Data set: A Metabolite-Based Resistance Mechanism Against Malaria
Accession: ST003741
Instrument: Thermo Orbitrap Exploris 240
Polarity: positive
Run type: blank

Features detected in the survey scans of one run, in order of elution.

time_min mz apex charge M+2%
1.38 234.221 1.7e4 - -
1.38 585.475 1.6e4 - -
1.38 286.201 1.6e4 - -
1.38 379.248 1.5e4 - -
1.38 422.238 1.5e4 - -
1.38 832.238 1.5e4 - -
1.38 402.321 1.5e4 - -
1.38 546.399 1.4e4 - -
1.38 416.300 1.4e4 - -
1.38 344.279 1.4e4 - -
1.38 288.216 1.4e4 - -
1.38 510.435 1.3e4 - -
1.38 358.258 1.3e4 - -
1.38 342.263 1.1e4 - -
1.38 294.191 1.0e4 - -
1.39 564.358 5.6e4 - -
1.39 244.190 5.5e4 - -
1.39 326.377 5.5e4 1 -
1.39 710.517 5.4e4 - -
1.39 325.248 4.3e4 - -
1.39 422.383 3.7e4 - -
1.39 296.243 3.5e4 - -
1.39 333.328 3.2e4 - -
1.39 376.232 3.0e4 - -
1.39 652.410 2.9e4 - -
1.39 91.052 2.6e4 - -
1.39 373.305 2.6e4 - -
1.39 406.279 2.6e4 - -
1.39 628.498 2.5e4 - -
1.39 410.274 2.5e4 - -
1.39 418.243 2.4e4 - -
1.39 363.310 2.3e4 - -
1.39 406.243 2.3e4 - -
1.39 298.222 2.2e4 - -
1.39 296.258 2.2e4 - -
1.39 366.284 2.2e4 - -
1.39 480.425 2.1e4 - -
1.39 253.164 2.0e4 - -
1.39 351.329 1.9e4 - -
1.39 360.274 1.9e4 - -
1.39 445.288 1.9e4 - -
1.39 330.191 1.8e4 - -
1.39 284.331 1.8e4 - -
1.39 430.279 1.8e4 - -
1.39 314.196 1.7e4 - -
1.39 408.222 1.7e4 - -
1.39 546.373 1.6e4 2 -
1.39 484.383 1.5e4 - -
1.39 386.326 1.5e4 - -
1.39 436.253 1.3e4 - -
1.39 265.263 1.2e4 - -
1.41 556.441 6.0e4 1 -
1.41 364.232 5.1e4 - -
1.41 256.299 5.1e4 - -
1.41 281.295 4.6e4 - -
1.41 195.185 4.5e4 - -
1.41 318.190 4.1e4 - -
1.41 354.248 3.7e4 - -
1.41 372.258 3.4e4 - -
1.41 297.289 3.2e4 - -
1.41 354.284 3.1e4 - -
1.41 327.201 3.0e4 - -
1.41 312.237 2.9e4 - -
1.41 524.360 2.9e4 - -
1.41 378.248 2.8e4 - -
1.41 426.269 2.7e4 - -
1.41 209.201 2.5e4 - -
1.41 466.409 2.5e4 - -
1.41 362.217 2.5e4 - -
1.41 368.227 2.4e4 - -
1.41 242.284 2.4e4 - -
1.41 480.352 2.3e4 - -
1.41 267.180 2.2e4 - -
1.41 342.211 2.1e4 - -
1.41 422.274 2.1e4 - -
1.41 401.261 2.1e4 - -
1.41 341.315 1.9e4 - -
1.41 464.284 1.9e4 - -
1.41 410.347 1.8e4 - -
1.41 374.217 1.8e4 - -
1.41 384.310 1.6e4 - -
1.41 338.217 1.6e4 - -
1.41 500.378 1.6e4 - -
1.41 476.285 1.5e4 - -
1.41 394.316 1.5e4 - -
1.41 227.127 1.4e4 - -
1.41 394.279 1.3e4 - -
1.41 75.055 1.3e4 - -
1.41 436.362 1.2e4 - -
1.42 269.258 6.4e4 - -
1.42 181.170 6.2e4 - -
1.42 322.285 5.1e4 - -
1.42 230.247 4.4e4 - -
1.42 296.170 3.8e4 - -
1.42 320.206 3.7e4 - -
1.42 340.196 3.5e4 - -
1.42 527.434 3.2e4 - -
1.42 395.356 3.0e4 - -
1.42 153.091 2.9e4 - -
1.42 299.269 2.7e4 - -
1.42 350.217 2.4e4 - -
1.42 480.334 2.4e4 - -
1.42 348.201 2.4e4 - -
1.42 103.086 2.4e4 - -
1.42 304.175 2.3e4 - -
1.42 312.201 2.1e4 - -
1.42 206.066 2.0e4 - -
1.42 282.221 1.8e4 - -
1.42 466.373 1.8e4 - -
1.42 466.300 1.8e4 - -
1.42 348.325 1.5e4 - -
1.42 412.326 1.4e4 - -
1.42 489.314 1.4e4 - -
1.42 312.325 1.4e4 - -
1.42 434.310 1.3e4 - -
1.44 277.104 6.1e4 - -
1.44 335.119 4.5e4 - -
1.44 327.216 2.9e4 - -
1.44 453.397 2.6e4 - -
1.44 498.399 2.1e4 - -
1.44 702.534 1.8e4 - -
1.44 310.230 1.7e4 - -
1.44 75.093 1.6e4 - -
1.44 601.470 1.6e4 - -
1.44 696.436 1.6e4 - -
1.44 300.253 1.6e4 - -
1.44 482.368 1.5e4 - -
1.44 186.185 1.4e4 - -
1.44 444.331 1.1e4 - -
1.45 663.452 4.4e4 - -
1.45 381.340 2.8e4 - -
1.45 759.220 2.8e4 - -
1.45 658.508 2.5e4 - -
1.45 644.493 2.4e4 - -
1.45 513.418 2.4e4 - -
1.45 188.957 2.3e4 - -
1.45 454.373 2.1e4 - -
1.45 502.849 2.0e4 - -
1.45 452.357 2.0e4 - -
1.45 672.524 1.6e4 - -
1.45 378.321 1.5e4 - -
1.45 364.305 1.5e4 - -
1.45 379.361 1.3e4 - -
1.45 470.295 1.3e4 - -
1.45 474.305 1.2e4 - -
1.45 558.419 1.2e4 - -
1.47 584.472 4.6e4 - -
1.47 209.138 4.3e4 - -
1.47 425.366 3.2e4 - -
1.47 370.279 2.7e4 - -
1.47 477.309 2.6e4 - -
1.47 326.217 2.5e4 - -
1.47 182.985 2.4e4 - -
1.47 382.279 2.4e4 - -
1.47 190.957 2.3e4 - -
1.47 324.238 2.2e4 - -
1.47 367.268 2.1e4 - -
1.47 328.196 1.9e4 - -
1.47 314.217 1.8e4 - -
1.47 438.342 1.8e4 - -
1.47 261.111 1.7e4 - -
1.47 268.211 1.7e4 - -
1.47 688.519 1.6e4 - -
1.47 342.300 1.5e4 - -
1.47 380.227 1.5e4 - -
1.49 298.185 5.7e4 - -
1.49 600.467 4.8e4 - -
1.49 448.362 4.6e4 - -
1.49 338.253 4.6e4 - -
1.49 268.175 3.8e4 - -
1.49 374.253 2.6e4 - -
1.49 332.320 2.4e4 - -
1.49 382.243 2.1e4 - -
1.49 308.279 1.9e4 - -
1.49 541.449 1.8e4 - -
1.49 369.347 1.8e4 - -
1.49 214.086 1.7e4 - -
1.50 238.143 4.0e4 - -
1.50 319.284 3.5e4 - -
1.50 377.228 3.4e4 - -
1.50 152.070 3.3e4 - -
1.50 280.263 2.8e4 - -
1.50 206.190 1.9e4 - -
1.50 231.170 1.9e4 - -
1.50 432.294 1.8e4 - -
1.50 322.222 1.4e4 - -
1.52 300.228 4.0e4 - -
1.52 408.259 3.3e4 - -
1.52 330.227 3.2e4 - -
1.52 420.258 2.6e4 - -
1.52 255.206 2.3e4 - -
1.52 352.305 2.1e4 - -
1.52 302.232 2.0e4 - -
1.52 356.264 1.8e4 - -
1.52 306.191 1.8e4 - -
1.52 144.102 1.5e4 - -
1.53 188.200 3.7e4 - -
1.53 332.319 3.0e4 - -
1.53 332.243 2.8e4 - -
1.53 390.248 2.8e4 - -
1.53 178.159 2.6e4 - -
1.53 365.345 2.5e4 - -
1.53 345.285 2.5e4 - -
1.53 358.222 2.0e4 - -
1.53 685.202 1.9e4 - -
1.53 158.117 1.5e4 - -
1.53 414.320 1.2e4 - -
1.55 651.144 6.1e4 1 -
1.55 344.242 2.7e4 - -
1.55 426.305 2.3e4 - -
1.55 256.263 2.2e4 - -
1.55 316.248 2.0e4 - -
1.55 337.313 1.9e4 - -
1.55 246.169 1.9e4 - -
1.55 229.271 1.7e4 - -
1.55 250.143 1.6e4 - -
1.56 201.159 6.0e4 - -
1.56 157.170 5.9e4 - -
1.56 208.133 5.6e4 - -
1.56 172.169 4.4e4 - -
1.56 244.227 4.4e4 - -
1.56 271.274 4.3e4 - -
1.56 272.185 3.9e4 - -
1.56 236.164 3.7e4 - -
1.56 304.211 3.6e4 - -
1.56 214.180 3.3e4 - -
1.56 288.180 3.3e4 - -
1.56 244.154 3.0e4 - -
1.56 125.071 2.9e4 - -
1.56 372.238 2.8e4 - -
1.56 212.164 2.7e4 - -
1.56 114.055 2.6e4 - -
1.56 362.253 2.5e4 - -
1.56 186.112 2.4e4 - -
1.56 228.159 2.3e4 - -
1.56 198.185 2.2e4 - -
1.56 199.144 2.1e4 - -
1.56 230.175 2.1e4 - -
1.56 200.164 2.1e4 - -
1.56 211.144 2.0e4 - -
1.56 242.175 2.0e4 - -
1.56 184.133 1.9e4 - -
1.56 186.148 1.7e4 - -
1.56 399.250 1.6e4 - -
1.56 333.299 1.6e4 - -
1.56 192.976 1.5e4 - -
1.56 272.222 1.5e4 - -
1.56 278.174 1.4e4 - -
1.56 300.216 1.4e4 - -
1.58 231.083 5.6e4 - -
1.58 215.175 4.3e4 - -
1.58 180.102 4.1e4 - -
1.58 62.048 2.8e4 - -
1.58 72.044 2.3e4 - -
1.58 242.222 2.0e4 - -
1.59 138.091 5.2e4 - -
1.59 166.122 2.5e4 - -
1.59 102.091 2.5e4 - -
1.59 416.373 1.8e4 - -
1.61 89.107 1.1e4 - -
1.61 195.138 1.1e4 - -
1.63 176.128 5.6e4 - -
1.63 127.123 3.0e4 - -
1.63 760.218 1.9e4 - -
1.63 87.044 1.2e4 - -
1.64 124.075 3.3e4 - -
1.66 187.086 2.7e4 - -
1.66 204.087 1.8e4 - -
1.66 215.983 1.6e4 - -
1.67 394.342 2.4e4 - -
1.67 75.055 1.8e4 - -
1.67 109.101 1.3e4 - -
1.67 146.117 1.0e4 - -
1.67 364.305 9.8e3 - -
1.69 149.118 4.2e4 - -
1.69 410.347 1.4e4 - -
1.69 128.107 1.2e4 - -
1.69 90.976 1.2e4 - -
1.69 107.967 1.2e4 - -
1.70 169.133 3.5e4 - -
1.70 229.199 2.9e4 - -
1.70 477.309 1.2e4 - -
1.70 262.073 9.6e3 - -
1.72 173.117 2.1e4 - -
1.72 123.091 1.4e4 - -
1.72 102.055 1.3e4 - -
1.72 127.072 1.2e4 - -
1.72 168.068 1.0e4 - -
1.73 340.232 1.3e4 - -
1.73 672.524 9.7e3 - -
1.75 161.969 1.2e4 - -
1.76 114.127 2.0e4 - -
1.76 170.087 1.2e4 - -
1.76 187.983 1.0e4 - -
1.76 284.178 1.0e4 - -
1.76 229.191 1.0e4 - -
1.78 88.112 6.3e4 - -
1.78 218.978 1.2e4 - -
1.78 291.252 1.1e4 - -
1.79 142.122 1.5e4 - -
1.79 484.347 1.1e4 - -
1.81 168.065 1.9e4 - -
1.81 208.109 1.1e4 - -
1.81 370.294 1.1e4 - -
1.81 211.169 9.8e3 - -
1.83 546.373 1.9e4 - -
1.83 243.182 1.8e4 - -
1.83 101.107 1.4e4 - -
1.83 480.836 1.1e4 - -
1.83 213.159 9.8e3 - -
1.84 686.199 1.2e4 - -
1.86 208.154 3.3e4 - -
1.86 156.138 2.6e4 - -
1.86 263.081 1.5e4 - -
1.86 96.921 1.1e4 - -
1.86 178.035 1.0e4 - -
1.86 137.045 1.0e4 - -
1.86 112.018 9.8e3 - -
1.86 91.006 9.7e3 - -
1.87 146.154 3.2e4 - -
1.87 502.849 1.1e4 - -
1.87 436.399 1.1e4 - -
1.89 358.206 2.6e4 - -
1.89 111.020 2.2e4 - -
1.89 269.258 1.3e4 - -
1.89 421.335 1.0e4 - -
1.90 332.318 2.4e4 - -
1.90 101.059 1.1e4 - -
1.92 524.861 1.1e4 - -
1.93 133.076 2.8e4 - -
1.93 282.221 1.8e4 - -
1.93 126.055 1.4e4 - -
1.93 453.324 1.2e4 - -
1.93 192.976 1.0e4 - -
1.95 312.253 1.3e4 - -
1.95 568.386 1.2e4 - -
1.96 342.211 1.7e4 - -
1.96 374.253 9.9e3 - -
1.98 155.106 2.4e4 - -
1.98 393.297 1.7e4 - -
1.98 329.157 1.1e4 - -
1.98 294.190 1.0e4 - -
1.99 139.050 3.1e4 - -
1.99 319.135 1.7e4 - -
1.99 201.159 1.2e4 - -
1.99 297.242 1.2e4 - -
1.99 422.347 1.1e4 - -
1.99 372.346 1.1e4 - -
1.99 412.290 1.1e4 - -
1.99 206.913 1.0e4 - -
2.01 297.154 1.6e4 - -
2.01 211.144 1.2e4 - -
2.01 146.117 1.2e4 - -
2.01 133.105 1.2e4 - -
2.02 293.195 1.9e4 - -
2.02 176.952 1.2e4 - -
2.02 125.096 9.7e3 - -
2.04 174.148 1.8e4 - -
2.04 181.170 1.2e4 - -
2.06 142.097 1.9e4 - -
2.06 155.118 1.4e4 - -
2.06 601.470 1.2e4 - -
2.06 248.143 1.1e4 - -
2.06 249.206 1.0e4 - -
2.07 291.252 1.2e4 - -
2.07 370.294 1.1e4 - -
2.07 90.976 9.6e3 - -
2.09 255.195 1.4e4 - -
2.09 135.080 1.2e4 - -
2.09 446.259 1.1e4 - -
2.09 482.368 1.1e4 - -
2.09 398.274 1.1e4 - -
2.09 304.310 9.5e3 - -
2.10 196.133 1.6e4 - -
2.10 109.076 1.2e4 - -
2.10 273.130 9.9e3 - -
2.10 173.128 9.8e3 - -
2.12 161.969 1.2e4 - -
2.12 107.967 1.2e4 - -
2.12 255.159 1.1e4 - -
2.13 286.237 9.6e3 - -
2.13 192.886 9.5e3 - -
2.15 146.081 2.4e4 - -
2.15 183.078 1.3e4 - -
2.15 332.206 1.3e4 - -
2.15 171.185 1.2e4 - -
2.15 192.138 1.2e4 - -
2.15 101.107 1.1e4 - -
2.15 682.485 1.0e4 - -
2.16 156.113 2.0e4 - -
2.16 296.170 1.2e4 - -
2.16 76.075 1.1e4 - -
2.16 202.143 1.0e4 - -
2.16 372.346 9.7e3 - -
2.18 299.182 1.6e4 - -
2.18 207.159 1.4e4 - -
2.18 425.286 1.3e4 - -
2.18 342.248 1.3e4 - -
2.18 502.849 1.2e4 - -
2.18 345.133 1.1e4 - -
